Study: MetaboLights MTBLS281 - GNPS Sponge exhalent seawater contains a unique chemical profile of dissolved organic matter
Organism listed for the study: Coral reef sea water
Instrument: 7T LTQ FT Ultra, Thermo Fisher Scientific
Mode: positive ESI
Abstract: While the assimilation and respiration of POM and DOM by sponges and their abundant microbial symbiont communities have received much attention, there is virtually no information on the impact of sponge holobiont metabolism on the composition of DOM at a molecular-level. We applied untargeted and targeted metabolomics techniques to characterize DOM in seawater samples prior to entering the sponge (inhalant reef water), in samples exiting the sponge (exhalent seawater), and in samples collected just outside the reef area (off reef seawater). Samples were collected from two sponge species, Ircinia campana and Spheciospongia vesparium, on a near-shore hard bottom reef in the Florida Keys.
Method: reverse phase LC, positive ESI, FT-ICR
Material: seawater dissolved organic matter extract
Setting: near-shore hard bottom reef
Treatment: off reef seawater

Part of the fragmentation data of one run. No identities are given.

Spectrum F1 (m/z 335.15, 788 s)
318.0161:43
317.1360:1000
316.1600:26
307.2450:56
303.1451:21
299.0962:194
293.2563:16
291.1841:67
289.1298:205
281.1477:26
277.0333:33
275.1079:67
273.1320:39
271.1072:39
263.2392:38
261.2310:19
257.2168:27
253.0114:16
245.0176:19
234.2224:25
233.1132:51
206.9629:15

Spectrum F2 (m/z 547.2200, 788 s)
537.9440:64
530.1455:271
529.1927:1000
528.2676:315
517.3262:38
512.1889:53
511.1341:146
510.2564:46
504.2710:28
503.3004:171
502.0658:38
501.1173:96
500.2571:49
493.1391:44
485.0963:41
484.4384:28
483.3125:28
471.2039:50
465.1888:35
419.1208:51
401.2603:36
384.1617:32

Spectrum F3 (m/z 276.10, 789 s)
267.1106:28
259.0545:122
258.0223:1000
254.7725:31
248.0798:80
246.1730:41
243.9893:64
240.1612:56
234.1231:113
232.8769:54
232.0800:158
231.1346:68
230.0387:180
220.1537:32
216.0400:68
214.1621:33
204.0950:27
201.9549:40
201.2012:36
176.8859:28
171.2112:52
137.9534:29

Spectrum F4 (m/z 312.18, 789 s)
303.1541:29
297.0125:43
294.9966:421
294.0647:1000
284.1442:101
280.2591:67
277.1924:83
276.2674:131
270.2795:39
269.7644:39
269.1011:42
268.2413:38
266.9512:467
266.0924:87
258.9938:43
256.2350:56
252.1784:135
251.0108:26
249.9323:28
249.0622:44
227.2402:32
206.1055:32

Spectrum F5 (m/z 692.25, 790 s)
675.0223:110
674.1354:1000
673.1980:275
672.6622:39
661.6096:104
656.8794:69
656.0880:161
648.2081:40
647.3263:48
645.3558:65
630.0031:41
612.3752:46
610.2344:31
607.0692:94
586.0663:43
540.9372:51
535.4058:32
521.1122:47
476.1169:34
442.2535:32
333.9683:80
321.0850:32

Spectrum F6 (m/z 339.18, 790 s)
329.8144:28
322.1666:211
321.0309:1000
320.0981:30
311.1252:64
309.1279:25
307.0345:47
303.1725:128
296.1719:25
294.9868:59
293.9531:95
293.0613:150
284.9125:26
280.9917:30
279.0866:89
278.0558:25
277.2167:27
274.9002:28
265.1948:22
259.1293:26
224.9398:23
204.9151:33

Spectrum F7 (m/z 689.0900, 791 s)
679.3170:74
671.1190:955
670.2213:1000
667.8585:58
657.5728:100
653.9505:86
653.1877:156
652.1750:161
651.1729:50
647.1573:69
645.3713:178
644.4189:200
643.2120:117
642.1010:93
634.2451:55
627.3403:58
609.2610:57
594.1823:70
536.8041:53
490.5212:63
484.9137:52
380.4026:60

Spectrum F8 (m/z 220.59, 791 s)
206.0518:32
203.0539:1000
202.0241:479
199.8534:49
193.1216:146
192.0707:87
178.9847:109
177.9908:119
177.1118:123
176.0335:76
175.0097:144
174.1359:83
165.1290:25
163.1470:24
162.1894:48
161.1147:89
160.1441:53
159.1341:30
157.1234:54
147.0632:35
145.1673:34
123.0740:31

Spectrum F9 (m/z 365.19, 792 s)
348.1114:195
347.1538:1000
346.1375:91
337.1552:27
333.1382:35
329.1639:236
321.1173:50
320.0763:72
319.1328:158
318.2793:18
311.0906:56
305.1403:64
303.0879:33
302.1068:21
301.1895:55
293.1165:18
285.1924:22
264.8716:25
255.0988:37
240.9133:23
237.1061:20
233.0338:45

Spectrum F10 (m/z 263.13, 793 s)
245.9943:82
245.0497:1000
244.1707:51
235.1155:159
230.9122:35
227.0638:91
221.0477:95
220.0320:26
219.1393:79
218.1673:24
217.0484:217
207.0708:37
205.1100:25
203.0423:127
201.1514:65
199.0684:36
189.0449:62
188.0018:26
185.1455:29
175.1295:56
172.9971:35
123.9986:107

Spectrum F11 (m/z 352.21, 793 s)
352.2148:35
343.8915:35
335.0283:673
334.0648:1000
333.1385:97
324.1100:52
323.2640:32
319.9157:38
317.2008:124
316.1087:162
310.3165:33
308.9843:42
308.1518:60
307.0421:312
304.2120:38
301.9576:47
297.9903:44
293.1494:42
292.1559:164
289.2770:57
282.2412:49
265.2541:32

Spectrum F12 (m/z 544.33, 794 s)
535.5389:64
534.5051:58
527.1722:978
526.2010:1000
525.4548:120
521.0916:43
509.1611:645
508.2971:91
507.7778:172
501.3514:129
500.8274:62
500.2091:215
499.1788:74
498.0534:45
484.2560:48
483.3194:48
480.0388:40
421.2737:69
416.4030:51
415.8543:45
333.3669:48
201.1051:64

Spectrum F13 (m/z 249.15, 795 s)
232.0492:32
231.0296:1000
221.0096:67
213.0638:151
206.9204:40
205.0865:31
203.0966:288
195.0562:65
193.0111:45
191.1023:37
189.0735:231
187.1067:40
185.0620:263
175.0520:55
171.0701:66
163.0343:164
161.1155:33
159.1083:51
150.9334:25
145.0404:151
143.0413:58
130.9931:35

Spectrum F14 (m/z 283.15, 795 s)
268.0264:45
266.0700:59
265.0797:1000
255.1118:65
251.0765:43
247.1675:88
241.2673:34
239.1344:63
237.1471:102
235.1442:21
225.1020:32
223.2223:45
221.0654:53
211.0406:20
209.1776:38
205.0637:23
201.0808:26
196.9214:18
195.0726:32
183.0761:19
172.9173:30
134.9881:25

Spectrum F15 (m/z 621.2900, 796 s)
604.1269:198
603.1996:1000
602.3448:122
589.1231:28
585.3600:205
584.6515:117
577.2457:134
575.4752:76
567.3632:26
566.6953:32
561.0493:26
560.3811:38
559.1721:44
539.0729:31
504.2289:26
500.1661:183
475.7241:26
375.0818:34
303.2733:32
301.2660:60
299.1257:63
285.1512:33

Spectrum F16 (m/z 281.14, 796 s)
264.0223:94
263.0251:1000
253.2043:37
251.2140:26
244.9612:167
239.2139:26
237.1759:68
235.0651:122
227.2467:21
225.0919:39
223.0992:29
221.9671:24
221.1725:73
220.1902:20
219.1000:22
217.0791:104
198.9735:30
195.1684:23
193.1028:25
179.1445:24
167.1560:22
165.1764:47

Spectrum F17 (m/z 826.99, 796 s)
817.4731:58
810.2823:123
809.0695:845
808.1609:1000
805.4688:77
804.1229:54
794.4362:73
793.9070:55
790.0505:261
783.3052:171
782.2968:191
765.0513:154
764.1432:60
762.8629:75
754.3752:72
746.3267:63
681.4037:64
649.1346:70
645.1522:89
537.0144:66
491.4040:85
412.2565:70

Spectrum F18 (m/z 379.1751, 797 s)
362.2514:160
361.1214:1000
360.2440:94
351.1913:50
343.0854:200
342.3726:49
336.1223:25
335.0595:48
334.0821:86
333.1954:201
325.3612:26
321.2094:24
319.1574:81
317.1269:39
315.1150:76
305.1582:38
303.2250:27
301.2219:30
299.3313:31
278.9738:25
273.1352:37
258.8550:25

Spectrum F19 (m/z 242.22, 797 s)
227.2741:23
225.0659:160
223.9757:869
221.0250:29
215.0871:26
214.1113:196
210.9556:22
210.1645:636
200.1688:28
199.0337:20
198.0928:80
197.2192:50
196.0707:92
186.1817:26
182.1491:54
172.2233:33
168.1138:89
161.9792:37
154.8273:20
154.0303:932
141.1356:199
140.0005:1000

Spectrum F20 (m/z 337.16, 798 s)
327.8560:16
320.1897:67
319.0651:1000
318.1819:96
308.9658:41
305.1370:20
301.1359:169
293.1751:39
292.1178:67
291.0660:119
289.1500:17
281.3372:19
277.1101:66
275.0560:45
273.1441:63
272.1712:22
262.9836:23
259.0483:28
249.1809:23
237.2983:16
233.1484:20
211.0318:17

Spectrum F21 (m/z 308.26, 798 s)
291.2003:110
290.1639:353
280.0587:15
276.1127:41
272.0564:46
265.1377:17
264.1715:41
263.1098:41
262.0958:80
249.0612:23
248.1871:23
246.1316:15
244.1095:19
240.1728:1000
238.1118:334
184.1023:110
180.0980:13
172.0666:101
170.1282:68
115.9701:60
103.9898:24
98.0874:26

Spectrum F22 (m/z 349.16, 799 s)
332.3440:23
331.8369:36
331.0390:1000
330.2461:113
321.1471:29
317.2109:25
313.1770:207
305.0806:24
303.9437:34
303.0486:201
302.1657:36
301.2523:20
299.2038:18
291.0543:29
289.1760:89
287.1754:37
285.1118:83
270.9744:36
261.0742:33
240.9517:21
222.1375:19
218.9459:20

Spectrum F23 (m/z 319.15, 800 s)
302.0775:63
301.0262:1000
300.3194:22
291.0614:45
289.1315:20
283.1569:158
277.0143:57
275.1523:63
274.1658:22
273.0505:257
265.0109:23
263.0050:25
259.1010:80
258.0372:20
257.2679:31
255.1523:56
245.0004:40
241.0080:31
237.1122:20
231.1355:19
213.0573:35
206.2024:18

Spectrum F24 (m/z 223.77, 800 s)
207.0595:41
206.0929:521
205.0724:1000
196.1725:56
194.9377:148
187.1556:35
182.8411:54
182.0149:35
181.0232:91
179.1209:61
178.0466:102
177.0670:288
168.1969:36
167.1594:102
165.0228:134
163.9802:55
163.0380:208
158.9932:128
150.9791:61
148.9852:65
145.1006:69
121.0250:36

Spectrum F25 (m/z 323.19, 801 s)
306.1740:43
305.1171:1000
295.1682:31
292.2085:26
287.1317:113
281.1727:33
280.1771:32
279.0781:44
278.1718:63
277.2005:136
275.1235:24
269.1796:19
267.0967:28
263.0484:42
261.1821:35
259.1308:59
253.0798:22
249.1623:42
241.1668:24
235.2106:26
207.0119:19
196.0448:52

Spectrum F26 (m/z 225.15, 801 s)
210.1151:13
208.0603:26
207.0659:1000
206.0041:20
196.9993:80
196.0634:11
192.9263:18
189.0342:56
183.1137:33
181.1429:17
179.0537:170
169.1009:54
167.0437:25
165.0049:62
163.0307:19
151.1534:12
149.1020:17
139.1189:11
124.9949:14
123.0952:19
109.0842:14
80.9215:14

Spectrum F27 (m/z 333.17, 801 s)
316.0620:77
315.1497:1000
314.3415:26
305.2475:46
301.2233:60
297.0418:148
291.2398:37
289.1657:34
288.0871:30
287.1218:166
275.2906:31
273.0447:31
271.1579:43
269.2442:71
255.2799:43
251.1761:30
245.1302:30
243.0501:23
241.0840:19
236.9767:21
227.0311:18
214.9788:26

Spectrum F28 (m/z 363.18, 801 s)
354.0576:32
346.0041:85
345.0899:1000
344.0894:230
335.1272:29
331.1436:33
327.0490:205
320.2545:22
319.2007:42
318.1335:55
317.0944:140
309.1217:38
305.1685:26
303.0952:63
302.2195:24
301.0049:29
299.0314:43
281.1425:37
275.0856:27
271.1261:21
257.1666:20
236.1079:41

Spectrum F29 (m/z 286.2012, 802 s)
270.0664:83
269.0330:501
259.0285:78
255.0563:22
251.1769:45
244.9672:46
243.0398:38
242.0714:43
241.1093:87
231.0668:29
229.1443:21
227.1476:1000
226.1623:661
225.1436:40
209.1733:32
205.1675:28
203.2328:25
161.1439:29
159.9811:50
142.9801:21
142.0062:51
89.8936:36

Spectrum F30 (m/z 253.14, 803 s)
236.0102:57
235.0132:1000
234.1064:75
225.0391:54
221.0455:35
217.0059:153
211.0267:42
209.1214:61
208.1200:27
207.1226:183
197.1009:46
193.0982:45
191.0180:51
189.1371:50
183.1024:23
178.9405:63
175.0925:48
167.0129:23
165.0835:22
151.8345:20
125.0463:45
107.0191:130

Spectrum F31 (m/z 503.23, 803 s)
486.0956:161
485.1529:1000
484.3836:98
473.1015:24
471.1693:48
468.0708:38
467.3016:107
466.7620:79
459.1273:112
457.7293:63
457.0058:73
456.1700:22
449.0992:37
442.4340:21
440.9935:40
439.1996:40
425.0338:30
423.1889:26
375.0668:45
360.8653:23
359.1409:39
327.2853:25

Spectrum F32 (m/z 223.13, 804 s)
206.0364:39
205.0459:1000
204.2374:32
195.1353:76
191.1103:34
187.0675:54
181.0313:132
179.0360:41
178.0898:24
177.0431:234
167.0863:59
165.0580:86
163.0396:180
159.1492:67
153.0375:33
151.0315:46
148.9175:29
145.1202:32
138.9492:40
137.1037:28
121.0793:25
106.8522:22

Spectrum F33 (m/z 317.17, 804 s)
300.1179:51
299.0263:1000
289.0982:319
281.0670:82
275.1944:24
273.0524:38
272.1346:13
271.0980:104
257.1338:66
255.1650:22
253.0448:29
243.0907:22
241.0887:14
239.0988:15
237.0714:20
231.1366:11
229.1853:21
227.0977:14
219.0555:15
199.0368:10
187.0872:11

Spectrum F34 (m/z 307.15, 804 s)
290.0393:76
289.0968:1000
288.1842:136
279.0398:50
275.1478:35
271.0640:168
265.0334:34
264.2956:19
262.9981:78
262.0892:64
261.0734:165
260.1023:23
253.1748:24
249.1400:28
247.0605:64
243.0445:29
235.0463:33
229.0929:33
218.9353:20
209.0294:26
206.9453:21
187.1858:20

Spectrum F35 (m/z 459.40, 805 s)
450.9595:26
443.7071:28
442.1109:263
441.0911:1000
431.0894:27
427.0447:29
423.9458:32
423.0047:198
416.1331:35
415.2120:91
414.0452:38
413.1574:58
405.1408:28
400.9814:29
399.1136:56
397.1644:34
395.2912:41
385.2273:31
332.2160:34
331.2247:25
321.3071:31
313.1685:39

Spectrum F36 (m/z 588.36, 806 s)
579.7325:86
579.0110:107
571.2545:630
570.1942:1000
556.0115:46
553.2034:962
552.2633:117
545.5784:44
544.2042:127
542.1928:204
534.2418:58
527.1550:68
526.3088:46
524.6111:53
509.4461:57
508.1902:100
489.2527:49
465.0144:103
421.0312:67
333.1390:38
289.1257:37
201.1113:101

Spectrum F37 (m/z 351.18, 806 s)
334.0331:102
333.0698:1000
332.1994:96
323.0441:47
319.1768:47
315.1310:164
307.1342:28
306.1744:64
305.1337:150
303.0956:17
297.3558:23
291.2544:23
289.3470:17
288.0912:17
287.1166:50
277.1585:22
275.0859:14
273.3211:13
265.0922:15
255.1594:14
245.3075:22
227.0050:14

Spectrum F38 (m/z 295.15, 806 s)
278.1988:116
277.0509:1000
276.1124:99
266.9597:79
265.0416:30
263.2332:68
259.0482:132
253.1196:34
251.1298:29
250.0433:33
249.0846:164
236.9855:151
234.9987:58
233.2177:57
230.9802:64
225.1591:34
220.9368:31
217.0462:65
213.2043:27
203.0673:24
169.0567:23
165.0567:25

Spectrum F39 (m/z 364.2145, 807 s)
347.0321:298
346.1516:1000
345.1742:80
329.0618:44
328.0769:98
321.0560:34
320.1357:40
319.1001:95
318.1029:180
305.2186:35
302.0883:32
300.1704:33
243.9137:52
236.2104:53
234.0634:40
233.0449:905
217.9870:33
215.0145:59
202.0552:50
161.1193:87
128.9580:50
110.9529:189

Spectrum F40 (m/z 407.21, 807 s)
390.1267:66
389.0126:1000
379.1846:40
377.2100:22
372.2003:41
371.1764:167
370.6581:24
364.2637:43
363.2400:73
362.1557:32
361.1911:110
353.1004:27
347.2016:26
345.1772:21
343.1511:42
325.2427:31
318.1815:18
317.1797:27
297.2333:19
284.2202:18
275.1759:19
230.9546:20

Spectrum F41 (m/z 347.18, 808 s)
330.1974:46
329.0594:1000
328.1519:33
319.0656:42
317.2753:23
314.9823:28
311.0601:144
303.0223:66
302.0578:99
301.0440:184
293.1580:18
289.1228:26
287.1179:79
285.1917:29
283.2219:49
275.0059:20
273.0704:33
265.0739:27
259.1030:26
247.2599:27
241.1579:23
205.1257:25

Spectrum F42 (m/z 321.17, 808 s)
303.8818:56
303.0774:1000
293.1211:34
289.1544:46
285.0707:158
279.0859:22
277.0905:72
276.1219:48
275.0368:171
267.2096:31
264.9166:18
263.0702:22
261.1590:134
259.2469:25
257.1296:73
249.2523:16
247.2823:19
243.0388:23
229.0887:25
219.2167:31
203.1776:22
193.0496:26

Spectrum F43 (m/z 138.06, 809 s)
122.9908:33
120.9229:182
120.0887:322
111.1530:78
109.9517:464
108.0608:15
96.9020:349
96.0181:1000
95.0005:56
93.9657:15
82.0246:30
80.9675:11
69.0109:74

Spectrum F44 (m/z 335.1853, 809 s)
318.0957:76
317.0664:1000
316.3100:24
306.9356:70
303.0256:31
299.1373:170
292.9997:53
291.1924:30
290.2384:26
289.1537:160
281.1266:29
275.2529:87
273.1377:29
271.0874:90
261.1595:37
257.0358:33
253.0138:28
243.0911:27
229.1485:23
208.1606:19
205.0490:18
189.0709:38

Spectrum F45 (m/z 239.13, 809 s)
221.9669:42
220.9767:1000
211.0777:104
207.0039:20
203.0756:71
197.0234:55
195.1260:28
193.0009:124
182.9707:14
181.0804:18
179.1250:51
177.7907:20
176.9871:22
175.1122:20
169.0466:19
165.1387:35
161.0244:18
133.0427:36
128.9788:13
113.0228:11
112.1387:16
88.8862:13

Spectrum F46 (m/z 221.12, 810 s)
206.0430:34
203.9906:45
203.0308:1000
202.1587:20
193.0661:87
188.9919:30
184.9740:13
179.0630:310
178.0146:20
176.9838:47
174.9498:142
164.9671:31
164.0859:14
162.9474:102
162.1096:15
160.9988:123
159.1263:23
151.0785:23
145.0533:16
135.0485:16
133.0682:23
97.1275:12

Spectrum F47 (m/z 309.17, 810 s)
291.9557:61
291.0711:1000
290.1834:46
281.1401:71
276.9131:19
273.0062:132
266.8839:83
265.1815:47
264.1406:37
263.1086:174
255.2169:15
251.1876:31
248.9975:61
247.0876:84
245.2353:51
233.2613:17
231.0777:24
217.1627:16
207.2141:18
199.1003:16
195.0617:21
169.9959:16

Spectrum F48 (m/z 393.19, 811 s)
384.2875:22
376.1474:60
375.1331:1000
365.3656:23
363.2394:26
361.1778:31
358.0615:23
357.1151:179
351.1697:27
349.0846:54
348.1306:54
347.0804:109
335.1809:27
332.9888:58
331.2440:26
329.2025:80
321.2162:30
319.1957:21
305.1620:23
280.1425:22
265.0950:49
245.1258:22

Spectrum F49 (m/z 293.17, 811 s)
276.1024:132
275.0324:1000
265.0316:121
261.1033:95
257.0601:120
251.0826:76
249.1365:113
248.1278:74
247.0328:188
237.0950:23
235.0724:36
233.1233:90
231.1696:26
229.0803:40
221.1328:25
219.1898:26
217.1552:59
215.1158:34
205.1695:37
203.0571:28
147.1530:23
100.9971:59

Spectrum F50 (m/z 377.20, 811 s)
360.1855:103
359.1129:1000
358.2047:147
349.0564:56
347.1753:25
341.1122:215
335.1615:24
334.0959:47
333.1346:79
332.0834:60
331.1256:197
330.1871:33
323.0767:28
317.2038:97
315.1358:49
313.0181:69
305.2089:22
303.1743:21
295.2440:32
285.1310:27
277.1289:25
271.2814:30

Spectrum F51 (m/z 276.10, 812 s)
261.1698:27
259.1868:79
258.1172:1000
257.1278:67
248.2157:158
244.2181:33
240.1206:40
234.1839:98
233.1593:122
232.1110:104
231.2306:21
230.1328:197
220.1895:23
218.0373:33
217.1426:42
216.1509:79
215.1282:27
212.1716:23
204.0884:98
203.0699:24
197.0885:22
176.8786:21

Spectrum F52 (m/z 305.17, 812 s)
288.1113:50
287.0828:1000
286.2009:86
277.0603:81
273.0760:25
269.0759:177
263.0114:60
261.9257:28
261.1238:74
260.0468:26
259.0121:178
251.1932:22
249.1700:22
247.0385:44
245.1923:52
243.1376:48
241.1634:45
231.0932:32
229.1011:21
227.1989:30
203.1613:21
173.1931:21

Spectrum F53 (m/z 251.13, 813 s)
234.0144:73
233.0977:1000
231.9780:59
223.0554:55
221.0834:18
215.0579:95
209.0801:75
208.1112:27
207.1269:67
205.0432:181
194.9879:23
193.0633:35
191.1271:76
189.0829:26
187.1308:34
181.0807:20
176.9967:44
167.0782:20
164.9636:24
153.1531:17
147.0955:25
123.8845:17

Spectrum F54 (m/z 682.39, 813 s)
673.2111:67
672.5613:58
665.2513:161
664.1688:1000
663.1603:47
651.8669:52
650.2099:59
646.9996:91
646.1303:134
638.2340:114
637.2413:128
635.8021:128
633.0913:51
629.2904:43
627.7240:65
620.1575:126
610.4539:45
609.5911:61
602.8063:46
576.1161:60
558.2587:43
520.1313:58

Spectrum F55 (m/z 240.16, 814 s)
223.1471:78
222.0440:1000
212.1909:132
208.0268:11
205.1630:12
204.1603:108
198.1332:32
197.1074:11
196.1987:128
195.0526:55
194.1499:318
182.1379:35
180.0797:23
178.1061:73
176.1242:21
166.0435:11
154.1220:13
152.0992:23
150.0403:10
124.0504:11
99.9724:35
84.0702:12

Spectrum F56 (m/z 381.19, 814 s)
363.9473:129
363.1623:1000
353.1369:58
348.9803:47
345.1815:119
339.2314:63
337.1826:85
336.1650:104
335.2104:184
327.1345:43
321.0619:50
319.1848:32
318.2318:26
317.2775:59
303.1356:23
301.2069:36
297.1376:22
295.2675:26
283.1066:23
275.1743:31
234.1765:32
231.1962:23

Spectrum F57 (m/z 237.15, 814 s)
222.1380:15
220.0956:69
219.0787:1000
209.1179:104
205.1108:43
201.0865:88
195.0412:100
193.0335:43
192.0944:24
191.0158:143
180.9754:39
179.0805:49
177.0331:190
175.1059:20
173.1490:18
162.9463:31
159.1023:15
155.0184:44
151.0813:25
148.9206:21
134.9232:16
133.0075:16

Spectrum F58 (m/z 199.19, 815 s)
183.9721:36
182.1201:73
181.0394:1000
171.0271:165
166.9559:72
163.0504:57
158.0570:172
157.0628:86
155.0595:62
152.9480:87
138.9030:158
135.0223:29
124.9325:39
112.0106:29
111.0962:46
99.9537:34
99.0117:28
97.8629:29
97.0819:51
84.0130:27
83.0549:35
69.0822:25

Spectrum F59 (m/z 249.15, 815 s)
232.0327:30
230.9447:1000
221.0617:55
213.0694:103
207.0407:41
205.0522:21
203.1080:314
195.1668:24
191.0725:64
189.1146:123
187.0656:62
185.0737:75
175.0395:69
163.0954:22
160.9443:32
159.0907:44
145.0761:56
143.0368:29
130.0063:48
121.0107:22
119.0553:24
110.9930:21

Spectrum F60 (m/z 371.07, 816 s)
354.1830:69
353.0679:1000
352.1382:248
343.1670:89
342.0342:40
339.1859:32
335.0887:118
334.0843:24
328.2311:21
327.0981:26
326.1502:64
325.1469:116
311.2228:64
309.1298:33
308.2790:24
307.1478:62
297.1879:31
289.1967:22
281.0847:22
271.1623:22
244.1765:21
201.1017:24

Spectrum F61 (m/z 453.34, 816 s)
445.0216:237
444.3046:496
436.0674:394
435.1110:1000
418.2260:87
417.0738:299
410.1171:126
409.0963:93
408.0177:87
407.0609:50
393.0293:58
391.2367:42
389.8507:167
389.1964:41
381.2924:69
377.2184:43
375.1484:39
373.2509:43
340.3008:54
337.3338:40
276.8493:46
227.1310:85

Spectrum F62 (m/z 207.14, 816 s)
189.9798:11
189.0256:1000
179.0407:68
171.0424:32
165.0378:91
163.1346:29
161.0066:101
150.9025:84
148.9818:54
147.0671:60
137.0255:35
135.1116:17
133.0135:16
122.9822:207
121.1017:15
119.0460:27
108.9095:18
106.9362:40
98.9968:14
97.0498:12
94.9100:26
82.9247:37

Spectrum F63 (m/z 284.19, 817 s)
267.0766:208
266.0608:295
256.8887:14
256.0399:33
252.2658:17
248.9795:22
248.1175:37
242.0924:48
240.9773:42
240.1661:33
239.0084:1000
238.0898:49
228.9581:14
228.2360:25
224.1563:53
222.9996:15
209.2293:20
197.1009:13
186.1991:13
172.1675:13
